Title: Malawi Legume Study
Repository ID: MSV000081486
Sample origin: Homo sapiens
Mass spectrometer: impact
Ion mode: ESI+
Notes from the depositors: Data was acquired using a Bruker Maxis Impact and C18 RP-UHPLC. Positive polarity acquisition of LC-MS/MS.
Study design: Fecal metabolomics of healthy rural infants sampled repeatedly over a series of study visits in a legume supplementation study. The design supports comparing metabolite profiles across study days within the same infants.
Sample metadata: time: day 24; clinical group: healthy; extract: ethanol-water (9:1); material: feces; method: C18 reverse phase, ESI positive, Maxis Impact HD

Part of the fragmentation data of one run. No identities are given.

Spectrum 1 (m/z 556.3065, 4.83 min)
Mass	abundance
85.0263	3960
85.1048	2431
112.0754	2014
119.0869	3474
122.0276	2848
130.0513	2292
131.0851	2779
147.1185	2639
149.0759	2083
203.1798	2292
209.0820	2292
218.8130	2014
233.1132	2431
260.1183	2083
274.1132	1945
284.9494	2570
333.2073	8891
431.3089	2014
553.2448	2917
553.2951	10000
554.2919	8057
554.4715	2223

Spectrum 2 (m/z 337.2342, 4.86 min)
Mass	abundance
120.0797	2585
151.0288	4270
165.0088	3034
166.0670	2585
180.1018	10000
197.0640	3258
214.0463	3931
216.9708	2585
222.0424	4496
284.1505	3931
286.9113	3484
294.0249	2921
303.1714	9887
304.1665	3821
313.2261	2921
316.1415	9210
324.0921	4718
324.1321	3258
325.1490	5617
335.2208	3708
335.3182	3821
337.2365	6742

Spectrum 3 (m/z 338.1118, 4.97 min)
Mass	abundance
112.9902	2784
121.0619	2659
124.0724	3923
173.1317	3038
180.0996	10000
189.0210	3166
204.1738	3672
204.9361	3799
208.1449	3545
222.0392	4559
233.1163	4431
253.0693	3166
257.1290	3038
275.1108	4050
285.1750	3291
293.2242	3038
303.1817	4809
304.1819	5445
308.1604	4050
310.9304	3418
313.1890	2911
331.2124	5064

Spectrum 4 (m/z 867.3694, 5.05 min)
Mass	abundance
118.9986	1031
136.0787	1168
197.1170	1203
304.9301	1031
315.0204	1203
369.0132	962
437.1942	1787
453.1307	1787
453.1725	10000
454.1745	2715
455.1654	1306
471.0393	1203
475.1023	1168
476.9558	1443
549.0258	1134
615.4946	1443
769.8359	1134
800.9896	1134
828.5118	2268
830.4427	1443
863.9799	1100
865.7145	1031

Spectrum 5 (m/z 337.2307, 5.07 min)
Mass	abundance
106.9923	5511
124.0768	7551
152.9876	5920
161.9649	5717
173.9013	7963
178.0455	4286
178.1081	4899
180.0977	4286
247.1142	4286
249.1171	4493
256.9475	4899
262.1613	3880
275.0176	4899
277.1934	4083
291.0204	5105
293.0791	4696
301.0336	5105
303.1687	3880
313.1956	4493
317.1355	5717
333.2922	5105
335.2240	10000

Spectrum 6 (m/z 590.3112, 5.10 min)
Mass	abundance
124.0741	341
180.1026	4553
196.1044	365
211.1236	435
253.1408	671
256.0336	388
257.1348	341
285.1600	377
303.1729	2354
342.8698	365
343.1662	10000
343.6596	365
344.1695	1705
346.1873	400
430.6849	400
454.1956	506
465.2303	447
466.2244	494
468.2488	576
468.2744	776
531.6592	471
555.2691	388

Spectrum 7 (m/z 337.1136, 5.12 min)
Mass	abundance
135.0670	3192
149.0981	2234
160.9787	4468
180.1028	5955
182.9759	3724
206.9871	2341
232.9351	4574
254.2021	2447
269.0169	3298
295.2047	2447
297.1812	2341
303.1757	10000
308.0267	2660
315.2058	2234
320.2439	2553
321.2632	2447
324.1392	3404
324.3912	2872
327.1105	2660
329.1731	3298
331.2118	4042
335.2235	9897

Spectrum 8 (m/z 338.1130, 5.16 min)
Mass	abundance
123.0169	1446
124.0768	2829
126.0225	1257
139.0723	1697
146.0754	1823
158.9909	1320
166.0522	1572
193.0812	1320
247.1545	1949
250.9389	1383
275.8759	1320
293.0516	1572
294.7234	1697
303.1853	1572
318.0880	1320
318.1392	1634
320.0589	1697
324.6546	1509
330.9176	1320
332.0432	1383
333.2070	1446
338.1125	10000

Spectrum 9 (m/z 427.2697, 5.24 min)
Mass	abundance
177.1683	509
178.0064	773
205.8685	604
254.2515	1680
255.2514	566
267.9724	604
276.2690	509
276.9030	472
285.1929	472
285.2423	10000
286.2469	1774
301.1180	490
312.0565	490
353.1283	604
360.2192	604
365.2083	528
365.8684	679
369.1983	509
383.4286	566
407.0106	490
408.2441	1584
425.1082	547

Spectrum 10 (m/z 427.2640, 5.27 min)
Mass	abundance
102.0594	509
137.1303	607
160.9877	509
171.1372	626
173.0249	704
188.0404	528
191.0192	920
193.0070	724
213.0614	587
230.1835	626
233.0289	587
254.2289	528
254.2513	900
285.1714	548
285.2433	10000
286.2452	1781
339.2119	568
365.2114	1664
369.1098	646
408.2461	1233
409.2698	1057
427.2632	2505

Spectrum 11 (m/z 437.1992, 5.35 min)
Mass	abundance
113.1327	1394
115.9893	1554
129.0717	1434
136.9255	1434
146.0219	1036
212.9993	1195
225.0818	1314
243.2243	956
293.0574	1116
299.2127	3108
299.2565	10000
319.2687	996
326.1091	1195
351.1548	1116
373.6842	1155
375.2773	1195
379.1267	996
383.3212	996
398.3183	1036
413.0984	1474
413.7698	1514
434.3434	1036

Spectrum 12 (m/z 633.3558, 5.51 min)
Mass	abundance
95.0870	764
107.0839	674
128.0617	562
136.9902	652
148.1213	809
155.1430	562
171.1175	1101
215.0386	674
215.1060	787
245.0498	764
245.1687	809
263.0505	674
315.1340	764
345.1513	584
347.1243	629
454.1046	629
497.7141	764
536.9863	652
553.6603	584
553.7896	787
615.3665	696
633.3588	10000
